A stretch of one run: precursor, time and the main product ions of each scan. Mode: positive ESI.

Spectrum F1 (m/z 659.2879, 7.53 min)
1) 659.286 -- 1.000
2) 391.163 -- 0.022
3) 312.360 -- 0.017
4) 583.230 -- 0.013
5) 474.377 -- 0.012
6) 337.026 -- 0.011
7) 639.323 -- 0.011
8) 392.174 -- 0.009
9) 469.307 -- 0.007
10) 109.104 -- 0.007
11) 259.207 -- 0.007
12) 218.166 -- 0.006
13) 236.144 -- 0.006
14) 317.210 -- 0.006
15) 637.307 -- 0.006
16) 251.123 -- 0.006
17) 358.260 -- 0.006
18) 389.286 -- 0.006
19) 358.208 -- 0.006
20) 420.259 -- 0.006
21) 587.417 -- 0.006
22) 183.120 -- 0.006
23) 313.369 -- 0.006
24) 456.363 -- 0.006
25) 626.420 -- 0.006
26) 127.109 -- 0.005
27) 334.242 -- 0.005
28) 379.134 -- 0.005

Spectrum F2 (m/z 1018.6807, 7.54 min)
1) 1018.690 -- 1.000
2) 659.293 -- 0.162
3) 590.360 -- 0.107
4) 772.522 -- 0.102
5) 277.221 -- 0.101
6) 368.349 -- 0.099
7) 203.051 -- 0.094
8) 579.375 -- 0.089
9) 461.246 -- 0.074
10) 257.218 -- 0.072
11) 174.122 -- 0.071
12) 384.194 -- 0.068
13) 163.116 -- 0.068
14) 660.281 -- 0.068
15) 219.141 -- 0.067
16) 135.118 -- 0.066
17) 1015.669 -- 0.065
18) 145.102 -- 0.063
19) 199.112 -- 0.059
20) 818.575 -- 0.059
21) 358.143 -- 0.059
22) 381.273 -- 0.059
23) 384.382 -- 0.058
24) 293.213 -- 0.056
25) 502.889 -- 0.056
26) 485.349 -- 0.055
27) 385.384 -- 0.054
28) 404.304 -- 0.054

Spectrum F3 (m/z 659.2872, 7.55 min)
1) 659.290 -- 1.000
2) 402.233 -- 0.079
3) 317.207 -- 0.077
4) 147.115 -- 0.067
5) 195.098 -- 0.066
6) 157.101 -- 0.063
7) 657.409 -- 0.062
8) 191.138 -- 0.060
9) 458.292 -- 0.054
10) 388.228 -- 0.054
11) 477.240 -- 0.053
12) 241.174 -- 0.052
13) 309.246 -- 0.052
14) 532.347 -- 0.052
15) 207.099 -- 0.050
16) 384.247 -- 0.049
17) 171.104 -- 0.048
18) 173.125 -- 0.048
19) 347.090 -- 0.048
20) 337.280 -- 0.047
21) 607.370 -- 0.047
22) 165.128 -- 0.046
23) 145.109 -- 0.046
24) 160.117 -- 0.046
25) 219.099 -- 0.046
26) 113.097 -- 0.045
27) 333.182 -- 0.044
28) 184.096 -- 0.043

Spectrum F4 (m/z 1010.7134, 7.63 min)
1) 368.254 -- 1.000
2) 467.321 -- 0.757
3) 524.344 -- 0.713
4) 340.258 -- 0.354
5) 255.170 -- 0.241
6) 525.345 -- 0.229
7) 270.217 -- 0.225
8) 468.324 -- 0.219
9) 369.256 -- 0.207
10) 637.425 -- 0.165
11) 374.291 -- 0.095
12) 213.196 -- 0.092
13) 638.435 -- 0.086
14) 487.371 -- 0.076
15) 544.397 -- 0.062
16) 736.532 -- 0.060
17) 439.323 -- 0.053
18) 526.345 -- 0.052
19) 270.179 -- 0.048
20) 737.540 -- 0.047
21) 341.263 -- 0.047
22) 469.325 -- 0.042
23) 268.228 -- 0.039
24) 286.234 -- 0.039
25) 370.257 -- 0.034
26) 231.208 -- 0.033
27) 375.294 -- 0.032
28) 488.372 -- 0.031

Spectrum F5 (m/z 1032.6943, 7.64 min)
1) 1032.696 -- 1.000
2) 758.506 -- 0.068
3) 1030.699 -- 0.036
4) 591.510 -- 0.028
5) 759.505 -- 0.026
6) 217.088 -- 0.025
7) 1029.695 -- 0.024
8) 759.551 -- 0.023
9) 592.518 -- 0.019
10) 944.631 -- 0.019
11) 601.379 -- 0.019
12) 297.173 -- 0.018
13) 465.293 -- 0.017
14) 209.113 -- 0.016
15) 588.566 -- 0.016
16) 183.117 -- 0.015
17) 393.193 -- 0.015
18) 617.423 -- 0.015
19) 591.442 -- 0.015
20) 341.135 -- 0.014
21) 359.208 -- 0.014
22) 619.468 -- 0.014
23) 941.598 -- 0.014
24) 368.252 -- 0.013
25) 587.556 -- 0.013
26) 770.482 -- 0.013
27) 714.434 -- 0.013
28) 366.237 -- 0.013

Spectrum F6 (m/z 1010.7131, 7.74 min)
1) 467.324 -- 1.000
2) 368.254 -- 0.974
3) 524.343 -- 0.675
4) 340.258 -- 0.364
5) 369.260 -- 0.229
6) 255.175 -- 0.206
7) 270.218 -- 0.195
8) 525.346 -- 0.187
9) 468.328 -- 0.186
10) 374.291 -- 0.175
11) 637.432 -- 0.155
12) 213.195 -- 0.131
13) 736.534 -- 0.116
14) 487.377 -- 0.112
15) 544.397 -- 0.085
16) 341.256 -- 0.081
17) 268.221 -- 0.062
18) 737.533 -- 0.056
19) 469.361 -- 0.055
20) 638.426 -- 0.052
21) 526.343 -- 0.050
22) 271.213 -- 0.049
23) 370.257 -- 0.049
24) 375.297 -- 0.049
25) 756.540 -- 0.043
26) 456.345 -- 0.043
27) 545.403 -- 0.042
28) 457.346 -- 0.042

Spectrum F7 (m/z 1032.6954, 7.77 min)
1) 1032.692 -- 1.000
2) 327.228 -- 0.091
3) 1002.570 -- 0.072
4) 163.150 -- 0.061
5) 586.371 -- 0.060
6) 513.386 -- 0.057
7) 605.448 -- 0.054
8) 758.478 -- 0.053
9) 758.533 -- 0.050
10) 299.175 -- 0.048
11) 245.113 -- 0.046
12) 411.324 -- 0.046
13) 494.259 -- 0.046
14) 391.225 -- 0.045
15) 421.220 -- 0.045
16) 131.089 -- 0.045
17) 189.089 -- 0.045
18) 1029.757 -- 0.045
19) 284.091 -- 0.044
20) 643.397 -- 0.043
21) 545.272 -- 0.042
22) 1030.675 -- 0.042
23) 161.131 -- 0.040
24) 137.097 -- 0.039
25) 207.081 -- 0.039
26) 271.118 -- 0.039
27) 579.382 -- 0.039
28) 260.173 -- 0.039

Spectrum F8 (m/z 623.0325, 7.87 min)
1) 540.006 -- 1.000
2) 623.031 -- 0.986
3) 477.989 -- 0.361
4) 558.016 -- 0.330
5) 475.993 -- 0.215
6) 393.970 -- 0.198
7) 455.986 -- 0.179
8) 415.973 -- 0.143
9) 413.975 -- 0.139
10) 541.009 -- 0.115
11) 331.953 -- 0.087
12) 351.959 -- 0.070
13) 457.986 -- 0.061
14) 478.984 -- 0.055
15) 620.708 -- 0.047
16) 204.975 -- 0.047
17) 289.940 -- 0.044
18) 291.937 -- 0.042
19) 353.957 -- 0.042
20) 559.023 -- 0.042
21) 395.965 -- 0.040
22) 287.948 -- 0.037

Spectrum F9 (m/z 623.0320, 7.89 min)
1) 623.032 -- 1.000
2) 540.005 -- 0.957
3) 477.989 -- 0.385
4) 558.017 -- 0.339
5) 393.970 -- 0.230
6) 475.994 -- 0.214
7) 455.986 -- 0.193
8) 413.975 -- 0.144
9) 415.972 -- 0.141
10) 541.009 -- 0.119
11) 331.953 -- 0.089
12) 351.958 -- 0.084
13) 289.944 -- 0.060
14) 457.981 -- 0.058
15) 269.938 -- 0.045
16) 478.986 -- 0.045
17) 373.963 -- 0.042
18) 333.951 -- 0.042
19) 620.707 -- 0.041
20) 329.957 -- 0.039
21) 559.017 -- 0.038
22) 290.928 -- 0.038
23) 125.992 -- 0.037

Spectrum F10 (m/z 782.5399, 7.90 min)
1) 201.036 -- 1.000
2) 203.052 -- 0.966
3) 782.541 -- 0.931
4) 390.299 -- 0.791
5) 320.255 -- 0.740
6) 404.313 -- 0.480
7) 582.360 -- 0.342
8) 312.119 -- 0.340
9) 554.332 -- 0.286
10) 313.124 -- 0.271
11) 612.373 -- 0.267
12) 184.074 -- 0.250
13) 185.041 -- 0.244
14) 321.259 -- 0.237
15) 583.362 -- 0.192
16) 764.527 -- 0.192
17) 613.380 -- 0.150
18) 636.367 -- 0.140
19) 202.044 -- 0.137
20) 295.113 -- 0.136
21) 391.304 -- 0.136
22) 330.152 -- 0.127
23) 405.318 -- 0.116
24) 420.308 -- 0.104
25) 600.368 -- 0.100
26) 555.340 -- 0.099
27) 584.372 -- 0.096
28) 422.320 -- 0.091

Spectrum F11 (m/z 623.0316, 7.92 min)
1) 623.032 -- 1.000
2) 540.006 -- 0.947
3) 477.988 -- 0.420
4) 558.017 -- 0.346
5) 393.971 -- 0.219
6) 475.993 -- 0.206
7) 455.987 -- 0.175
8) 413.976 -- 0.132
9) 415.972 -- 0.124
10) 331.953 -- 0.102
11) 541.010 -- 0.101
12) 351.961 -- 0.072
13) 457.981 -- 0.069
14) 289.943 -- 0.062
15) 329.960 -- 0.056
16) 395.966 -- 0.048
17) 333.950 -- 0.040
18) 620.705 -- 0.038
19) 290.928 -- 0.038

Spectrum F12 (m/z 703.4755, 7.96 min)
1) 615.387 -- 1.000
2) 527.294 -- 0.778
3) 463.267 -- 0.684
4) 597.375 -- 0.603
5) 335.220 -- 0.511
6) 391.245 -- 0.502
7) 303.155 -- 0.486
8) 223.131 -- 0.452
9) 486.292 -- 0.435
10) 503.298 -- 0.402
11) 247.129 -- 0.382
12) 616.392 -- 0.360
13) 209.114 -- 0.354
14) 351.180 -- 0.344
15) 375.177 -- 0.323
16) 317.207 -- 0.300
17) 528.299 -- 0.293
18) 445.256 -- 0.281
19) 475.266 -- 0.281
20) 211.057 -- 0.243
21) 153.053 -- 0.241
22) 311.145 -- 0.210
23) 446.260 -- 0.210
24) 502.358 -- 0.204
25) 598.381 -- 0.202
26) 362.167 -- 0.197
27) 433.256 -- 0.194
28) 373.234 -- 0.192

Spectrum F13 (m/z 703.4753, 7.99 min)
1) 487.267 -- 1.000
2) 463.267 -- 0.746
3) 615.387 -- 0.356
4) 575.356 -- 0.346
5) 488.265 -- 0.261
6) 446.263 -- 0.254
7) 263.125 -- 0.240
8) 207.100 -- 0.227
9) 335.218 -- 0.213
10) 445.257 -- 0.203
11) 223.131 -- 0.202
12) 464.269 -- 0.185
13) 317.208 -- 0.173
14) 335.142 -- 0.162
15) 557.346 -- 0.161
16) 597.380 -- 0.154
17) 211.058 -- 0.153
18) 391.242 -- 0.144
19) 351.177 -- 0.139
20) 475.267 -- 0.132
21) 616.392 -- 0.129
22) 576.357 -- 0.125
23) 391.207 -- 0.118
24) 209.114 -- 0.115
25) 447.264 -- 0.111
26) 323.145 -- 0.110
27) 311.146 -- 0.102
28) 349.160 -- 0.100

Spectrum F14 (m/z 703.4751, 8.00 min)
1) 487.266 -- 1.000
2) 463.265 -- 0.416
3) 575.355 -- 0.363
4) 263.125 -- 0.272
5) 557.345 -- 0.268
6) 488.270 -- 0.248
7) 207.101 -- 0.229
8) 446.260 -- 0.200
9) 615.385 -- 0.157
10) 335.148 -- 0.147
11) 576.359 -- 0.137
12) 475.266 -- 0.132
13) 335.219 -- 0.130
14) 407.240 -- 0.127
15) 391.245 -- 0.123
16) 211.058 -- 0.104
17) 464.273 -- 0.102
18) 447.267 -- 0.098
19) 223.132 -- 0.096
20) 435.234 -- 0.090
21) 423.235 -- 0.090
22) 558.345 -- 0.086
23) 391.211 -- 0.082
24) 489.274 -- 0.081
25) 303.158 -- 0.078
26) 445.254 -- 0.073
27) 209.115 -- 0.068
28) 373.232 -- 0.068

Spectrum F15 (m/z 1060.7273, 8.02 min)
1) 1060.728 -- 1.000
2) 758.515 -- 0.055
3) 435.237 -- 0.023
4) 759.511 -- 0.023
5) 1058.742 -- 0.021
6) 1025.648 -- 0.021
7) 531.356 -- 0.019
8) 944.667 -- 0.018
9) 628.349 -- 0.018
10) 441.255 -- 0.017
11) 944.627 -- 0.016
12) 599.329 -- 0.016
13) 497.215 -- 0.016
14) 627.344 -- 0.016
15) 756.481 -- 0.015
16) 753.445 -- 0.015
17) 771.432 -- 0.015
18) 209.128 -- 0.015
19) 407.202 -- 0.015
20) 530.336 -- 0.014
21) 666.458 -- 0.014
22) 225.154 -- 0.013
23) 846.528 -- 0.013
24) 375.095 -- 0.013
25) 530.288 -- 0.013
26) 574.310 -- 0.013
27) 577.323 -- 0.013
28) 631.352 -- 0.013

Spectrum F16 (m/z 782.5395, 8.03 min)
1) 638.388 -- 1.000
2) 639.393 -- 0.506
3) 782.548 -- 0.148
4) 184.074 -- 0.103
5) 750.505 -- 0.066
6) 764.537 -- 0.061
7) 384.163 -- 0.054
8) 765.542 -- 0.043
9) 640.399 -- 0.043
10) 598.360 -- 0.040
11) 612.378 -- 0.035
12) 751.510 -- 0.031
13) 385.157 -- 0.027
14) 320.262 -- 0.027
15) 599.405 -- 0.027
16) 474.384 -- 0.026
17) 780.535 -- 0.025
18) 185.081 -- 0.025
19) 236.147 -- 0.020
20) 779.516 -- 0.020
21) 417.300 -- 0.020
22) 594.339 -- 0.019
23) 641.388 -- 0.019
24) 138.064 -- 0.019
25) 149.103 -- 0.019
26) 123.118 -- 0.018
27) 321.261 -- 0.017
28) 620.372 -- 0.017

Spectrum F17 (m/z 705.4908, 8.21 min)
1) 487.267 -- 1.000
2) 463.266 -- 0.906
3) 575.355 -- 0.712
4) 617.402 -- 0.500
5) 263.125 -- 0.421
6) 423.234 -- 0.391
7) 557.344 -- 0.386
8) 207.098 -- 0.374
9) 577.371 -- 0.306
10) 435.234 -- 0.285
11) 488.269 -- 0.281
12) 223.129 -- 0.262
13) 335.145 -- 0.249
14) 464.269 -- 0.248
15) 335.219 -- 0.215
16) 618.405 -- 0.195
17) 211.057 -- 0.192
18) 576.358 -- 0.192
19) 445.256 -- 0.155
20) 475.263 -- 0.148
21) 391.246 -- 0.147
22) 446.261 -- 0.138
23) 705.490 -- 0.134
24) 322.140 -- 0.133
25) 558.353 -- 0.129
26) 253.103 -- 0.117
27) 504.376 -- 0.112
28) 559.359 -- 0.111

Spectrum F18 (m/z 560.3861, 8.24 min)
1) 403.203 -- 1.000
2) 459.263 -- 0.500
3) 347.140 -- 0.415
4) 404.207 -- 0.231
5) 515.328 -- 0.191
6) 460.269 -- 0.154
7) 560.390 -- 0.143
8) 291.078 -- 0.138
9) 516.335 -- 0.080
10) 448.273 -- 0.076
11) 348.142 -- 0.068
12) 215.045 -- 0.056
13) 276.118 -- 0.032
14) 292.079 -- 0.031
15) 336.141 -- 0.025
16) 405.197 -- 0.024
17) 517.333 -- 0.019
18) 181.114 -- 0.019
19) 388.251 -- 0.019
20) 236.132 -- 0.018
21) 451.236 -- 0.016
22) 461.260 -- 0.016
23) 271.107 -- 0.015
24) 253.096 -- 0.013
25) 500.373 -- 0.013
26) 208.135 -- 0.013
27) 385.190 -- 0.013
28) 558.422 -- 0.013

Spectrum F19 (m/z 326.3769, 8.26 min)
1) 326.376 -- 1.000
2) 284.328 -- 0.698
3) 324.327 -- 0.399
4) 285.327 -- 0.149
5) 306.319 -- 0.099
6) 95.072 -- 0.044
7) 270.281 -- 0.043
8) 307.318 -- 0.043
9) 215.112 -- 0.041
10) 102.090 -- 0.037
11) 111.099 -- 0.036
12) 141.157 -- 0.036
13) 123.113 -- 0.035
14) 138.125 -- 0.034
15) 243.252 -- 0.033
16) 213.147 -- 0.032
17) 121.094 -- 0.031
18) 151.104 -- 0.029
19) 214.219 -- 0.029
20) 283.319 -- 0.029

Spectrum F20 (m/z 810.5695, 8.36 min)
1) 664.404 -- 1.000
2) 810.568 -- 0.855
3) 201.036 -- 0.712
4) 348.287 -- 0.531
5) 203.052 -- 0.460
6) 418.329 -- 0.432
7) 665.408 -- 0.418
8) 432.343 -- 0.307
9) 611.398 -- 0.285
10) 202.044 -- 0.279
11) 640.398 -- 0.259
12) 610.394 -- 0.239
13) 582.361 -- 0.220
14) 312.116 -- 0.220
15) 313.126 -- 0.203
16) 185.041 -- 0.190
17) 792.560 -- 0.156
18) 184.073 -- 0.150
19) 808.562 -- 0.138
20) 666.411 -- 0.130
21) 330.151 -- 0.127
22) 349.289 -- 0.102
23) 433.341 -- 0.102
24) 448.337 -- 0.076
25) 641.400 -- 0.073
26) 346.270 -- 0.072
27) 295.117 -- 0.072
28) 583.360 -- 0.069

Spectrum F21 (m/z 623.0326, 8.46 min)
1) 540.005 -- 1.000
2) 623.031 -- 0.910
3) 477.989 -- 0.367
4) 558.016 -- 0.302
5) 475.994 -- 0.229
6) 393.969 -- 0.209
7) 455.986 -- 0.190
8) 413.976 -- 0.146
9) 415.971 -- 0.122
10) 331.954 -- 0.120
11) 541.008 -- 0.115
12) 620.705 -- 0.105
13) 351.960 -- 0.087
14) 289.944 -- 0.061
15) 457.983 -- 0.050
16) 353.952 -- 0.045
17) 478.986 -- 0.041
18) 291.939 -- 0.040
19) 395.967 -- 0.040
20) 373.964 -- 0.039
21) 333.952 -- 0.035
22) 559.022 -- 0.035
23) 269.939 -- 0.034

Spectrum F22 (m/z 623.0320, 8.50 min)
1) 540.006 -- 1.000
2) 623.032 -- 0.905
3) 477.989 -- 0.347
4) 558.017 -- 0.308
5) 475.993 -- 0.235
6) 393.970 -- 0.199
7) 455.987 -- 0.164
8) 413.977 -- 0.147
9) 415.972 -- 0.138
10) 620.708 -- 0.105
11) 541.008 -- 0.102
12) 331.954 -- 0.101
13) 351.958 -- 0.077
14) 457.982 -- 0.057
15) 289.942 -- 0.056
16) 478.989 -- 0.049
17) 269.936 -- 0.046
18) 287.945 -- 0.044
19) 329.959 -- 0.042
20) 353.957 -- 0.041
21) 373.961 -- 0.037
22) 559.026 -- 0.036

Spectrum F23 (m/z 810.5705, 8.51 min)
1) 666.418 -- 1.000
2) 354.407 -- 0.531
3) 667.424 -- 0.344
4) 810.573 -- 0.227
5) 355.411 -- 0.101
6) 384.159 -- 0.084
7) 668.425 -- 0.082
8) 778.549 -- 0.073
9) 640.403 -- 0.056
10) 792.556 -- 0.053
11) 348.289 -- 0.050
12) 184.073 -- 0.044
13) 626.387 -- 0.031
14) 793.560 -- 0.029
15) 385.165 -- 0.027
16) 340.394 -- 0.025
17) 202.048 -- 0.024
18) 486.353 -- 0.023
19) 356.421 -- 0.021
20) 641.388 -- 0.020
21) 216.123 -- 0.020
22) 203.053 -- 0.019
23) 532.343 -- 0.018
24) 669.427 -- 0.017
25) 341.398 -- 0.015
26) 201.041 -- 0.014
27) 779.541 -- 0.014
28) 648.396 -- 0.014

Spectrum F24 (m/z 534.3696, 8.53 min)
1) 377.185 -- 1.000
2) 433.252 -- 0.384
3) 321.126 -- 0.333
4) 378.191 -- 0.297
5) 265.058 -- 0.145
6) 322.125 -- 0.138
7) 489.316 -- 0.121
8) 495.297 -- 0.094
9) 282.283 -- 0.080
10) 175.111 -- 0.060
11) 493.368 -- 0.059
12) 215.142 -- 0.057
13) 133.106 -- 0.056
14) 326.326 -- 0.047
15) 150.141 -- 0.046
16) 201.159 -- 0.045
17) 107.087 -- 0.042
18) 434.262 -- 0.042
19) 263.170 -- 0.040
20) 246.099 -- 0.039
21) 235.208 -- 0.039
22) 531.422 -- 0.038
23) 379.195 -- 0.036
24) 284.996 -- 0.036
25) 285.331 -- 0.035
26) 145.093 -- 0.034
27) 177.164 -- 0.034
28) 148.087 -- 0.033

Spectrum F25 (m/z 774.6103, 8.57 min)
1) 184.073 -- 1.000
2) 294.280 -- 0.304
3) 594.547 -- 0.247
4) 758.596 -- 0.226
5) 276.267 -- 0.213
6) 601.520 -- 0.193
7) 277.257 -- 0.126
8) 282.279 -- 0.088
9) 576.542 -- 0.085
10) 295.282 -- 0.084
11) 339.286 -- 0.084
12) 498.382 -- 0.084
13) 496.364 -- 0.081
14) 259.246 -- 0.077
15) 602.537 -- 0.071
16) 133.100 -- 0.067
17) 300.290 -- 0.066
18) 493.384 -- 0.064
19) 759.593 -- 0.060
20) 595.540 -- 0.055
21) 95.087 -- 0.053
22) 121.105 -- 0.053
23) 163.148 -- 0.049
24) 147.116 -- 0.049
25) 180.140 -- 0.049
26) 205.195 -- 0.048
27) 354.414 -- 0.048
28) 135.118 -- 0.047

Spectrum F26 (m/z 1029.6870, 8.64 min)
1) 1029.690 -- 1.000
2) 941.594 -- 0.696
3) 942.597 -- 0.364
4) 629.363 -- 0.308
5) 669.405 -- 0.263
6) 739.474 -- 0.253
7) 781.490 -- 0.206
8) 335.216 -- 0.200
9) 757.496 -- 0.191
10) 869.572 -- 0.186
11) 755.475 -- 0.182
12) 643.389 -- 0.179
13) 571.357 -- 0.178
14) 717.456 -- 0.177
15) 699.468 -- 0.175
16) 599.363 -- 0.173
17) 573.354 -- 0.169
18) 630.372 -- 0.169
19) 587.360 -- 0.161
20) 883.589 -- 0.161
21) 627.387 -- 0.159
22) 557.337 -- 0.155
23) 628.395 -- 0.152
24) 531.329 -- 0.151
25) 617.365 -- 0.151
26) 683.457 -- 0.150
27) 923.583 -- 0.150
28) 389.230 -- 0.147

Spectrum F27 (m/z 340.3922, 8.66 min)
1) 340.392 -- 1.000
2) 338.341 -- 0.229
3) 114.090 -- 0.010
4) 107.087 -- 0.010
5) 237.223 -- 0.007
6) 95.085 -- 0.006
7) 296.323 -- 0.006
8) 111.120 -- 0.005

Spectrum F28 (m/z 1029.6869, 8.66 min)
1) 1029.688 -- 1.000
2) 941.605 -- 0.859
3) 942.600 -- 0.676
4) 629.366 -- 0.578
5) 901.568 -- 0.398
6) 813.473 -- 0.365
7) 741.453 -- 0.334
8) 335.216 -- 0.332
9) 723.440 -- 0.330
10) 599.353 -- 0.280
11) 699.473 -- 0.260
12) 630.375 -- 0.259
13) 641.384 -- 0.246
14) 699.447 -- 0.246
15) 389.228 -- 0.246
16) 539.334 -- 0.244
17) 755.487 -- 0.242
18) 653.372 -- 0.242
19) 317.207 -- 0.237
20) 207.101 -- 0.235
21) 571.352 -- 0.231
22) 643.379 -- 0.225
23) 333.203 -- 0.223
24) 771.474 -- 0.220
25) 943.598 -- 0.219
26) 445.250 -- 0.213
27) 589.333 -- 0.213
28) 684.450 -- 0.212

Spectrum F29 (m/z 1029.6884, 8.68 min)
1) 1029.683 -- 1.000
2) 629.364 -- 0.615
3) 901.569 -- 0.589
4) 589.349 -- 0.414
5) 630.376 -- 0.358
6) 755.471 -- 0.316
7) 627.384 -- 0.312
8) 741.460 -- 0.288
9) 742.448 -- 0.277
10) 941.598 -- 0.273
11) 643.394 -- 0.263
12) 902.578 -- 0.254
13) 445.254 -- 0.249
14) 743.459 -- 0.248
15) 557.344 -- 0.242
16) 942.584 -- 0.240
17) 723.446 -- 0.232
18) 611.349 -- 0.228
19) 603.354 -- 0.210
20) 699.429 -- 0.206
21) 779.465 -- 0.203
22) 461.249 -- 0.197
23) 429.217 -- 0.189
24) 723.410 -- 0.187
25) 587.348 -- 0.186
26) 417.221 -- 0.185
27) 1027.662 -- 0.179
28) 631.376 -- 0.176

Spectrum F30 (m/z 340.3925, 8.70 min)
1) 340.393 -- 1.000
2) 338.341 -- 0.229
3) 296.325 -- 0.012
4) 272.293 -- 0.010
5) 100.077 -- 0.008
6) 320.334 -- 0.007
7) 101.115 -- 0.007
8) 121.101 -- 0.007
9) 321.312 -- 0.006
10) 128.111 -- 0.006
11) 254.285 -- 0.006
12) 114.092 -- 0.005
13) 97.104 -- 0.005

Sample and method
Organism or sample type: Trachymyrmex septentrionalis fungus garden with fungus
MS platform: maXis
Extract: dichloromethane-methanol 2:1
Strain: JKS1884
Material: fungus garden
Method: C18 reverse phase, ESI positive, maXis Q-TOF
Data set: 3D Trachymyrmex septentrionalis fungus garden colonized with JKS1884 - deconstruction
